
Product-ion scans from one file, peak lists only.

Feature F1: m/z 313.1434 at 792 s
65.039 / 12
91.054 / 999
149.023 / 396
205.086 / 32
